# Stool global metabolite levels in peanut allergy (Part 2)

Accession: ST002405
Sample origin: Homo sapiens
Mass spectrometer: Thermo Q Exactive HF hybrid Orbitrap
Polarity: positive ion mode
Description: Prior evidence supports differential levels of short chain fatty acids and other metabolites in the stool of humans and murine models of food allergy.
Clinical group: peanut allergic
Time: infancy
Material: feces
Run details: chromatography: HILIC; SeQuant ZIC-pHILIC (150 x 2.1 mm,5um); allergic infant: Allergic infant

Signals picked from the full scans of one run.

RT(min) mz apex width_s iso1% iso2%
3.32 324.0851 1.6e5 14 - -
3.32 471.2844 1.6e5 12 - -
3.32 373.2105 1.5e5 13 - -
3.32 471.2794 1.3e5 12 - -
3.32 466.3553 1.2e5 12 - -
3.32 226.1802 1.1e5 8 - -
3.32 90.0557 1.1e5 17 - -
3.32 213.2176 1.0e5 11 - -
3.32 244.1545 1.0e5 33 - -
3.34 520.3355 5.7e5 18 21 -
3.34 360.1931 3.8e5 15 - -
3.34 323.1589 3.5e5 10 20 -
3.34 323.1615 3.1e5 12 23 -
3.34 180.1022 2.7e5 12 - -
3.34 358.2419 2.3e5 13 - -
3.34 324.0819 2.1e5 14 - -
3.34 149.1177 2.1e5 8 - -
3.34 260.1679 2.1e5 19 - -
3.34 284.2058 2.0e5 13 - -
3.34 477.3081 2.0e5 16 32 -
3.34 373.2144 1.9e5 17 - -
3.34 358.2936 1.9e5 14 - -
3.34 413.2070 1.7e5 10 - -
3.34 172.1469 1.5e5 11 - -
3.34 521.3342 1.4e5 17 - -
3.34 229.1438 1.3e5 10 - -
3.34 200.1285 1.1e5 18 - -
3.34 402.2688 1.1e5 13 - -
3.34 225.1488 1.1e5 21 - -
3.34 402.2721 1.1e5 10 - -
3.34 370.2317 1.1e5 14 - -
3.37 505.2682 7.9e5 10 18 -
3.37 266.1392 6.3e5 5 14 -
3.37 146.1180 4.2e5 10 - -
3.37 196.1449 3.7e5 13 - -
3.37 351.1927 3.7e5 16 27 -
3.37 433.2819 3.3e5 12 - -
3.37 454.3508 3.2e5 15 39 -
3.37 244.1917 2.8e5 5 - -
3.37 358.2450 2.7e5 12 - -
3.37 284.2081 2.5e5 10 - -
3.37 216.1234 2.0e5 33 - -
3.37 170.1181 1.8e5 12 - -
3.37 506.2671 1.7e5 10 - -
3.37 282.0720 1.5e5 17 - -
3.37 358.2970 1.5e5 12 - -
3.37 267.1803 1.5e5 10 - -
3.37 482.3505 1.3e5 17 - -
3.37 422.2881 1.2e5 15 - -
3.37 258.1340 1.2e5 17 - -
3.37 344.2810 1.1e5 10 - -
3.37 171.1908 1.0e5 11 - -
3.37 182.1180 1.0e5 18 - -
3.37 451.3396 9.8e4 19 - -
3.40 193.1440 5.9e5 10 - -
3.40 158.0969 4.4e5 12 - -
3.40 210.1705 4.3e5 7 - -
3.40 555.3125 4.2e5 12 25 -
3.40 314.2182 3.8e5 10 - -
3.40 389.2559 3.3e5 12 19 -
3.40 454.3557 2.8e5 15 45 -
3.40 301.1194 2.6e5 7 - -
3.40 468.3666 2.3e5 20 37 -
3.40 319.1301 2.1e5 27 - -
3.40 223.1541 1.6e5 10 - -
3.40 169.1339 1.4e5 12 - -
3.40 543.2076 1.3e5 10 - -
3.40 437.3244 1.3e5 14 - -
3.40 138.0918 1.3e5 10 - -
3.40 211.1446 1.3e5 16 - -
3.40 204.0874 1.2e5 18 - -
3.40 371.2270 1.2e5 7 - -
3.40 240.1812 1.2e5 9 - -
3.40 231.1595 1.2e5 15 - -
3.43 279.1347 4.8e5 10 - -
3.43 197.1288 4.5e5 20 - -
3.43 553.2969 4.3e5 15 48 -
3.43 132.1023 4.2e5 14 - -
3.43 347.1981 4.0e5 10 20 -
3.43 201.1238 3.4e5 10 - -
3.43 347.1951 3.1e5 12 26 -
3.43 482.3459 1.6e5 20 - -
3.43 554.2952 1.5e5 12 - -
3.43 334.1465 1.4e5 12 - -
3.43 679.3692 1.3e5 15 - -
3.43 212.1282 1.3e5 10 - -
3.43 197.0811 1.2e5 23 - -
3.43 543.2021 1.1e5 10 - -
3.46 345.2305 4.8e5 9 38 -
3.46 393.1504 4.0e5 12 - -
3.46 357.2805 3.7e5 17 - -
3.46 484.3665 2.6e5 16 - -
3.46 389.2057 2.5e5 30 - -
3.46 301.1172 2.2e5 14 - -
3.46 471.3858 2.1e5 18 - -
3.46 142.0980 2.0e5 7 - -
3.46 443.2859 1.8e5 12 - -
3.46 190.1442 1.5e5 9 - -
3.46 386.2888 1.4e5 14 - -
3.46 417.3346 1.4e5 16 - -
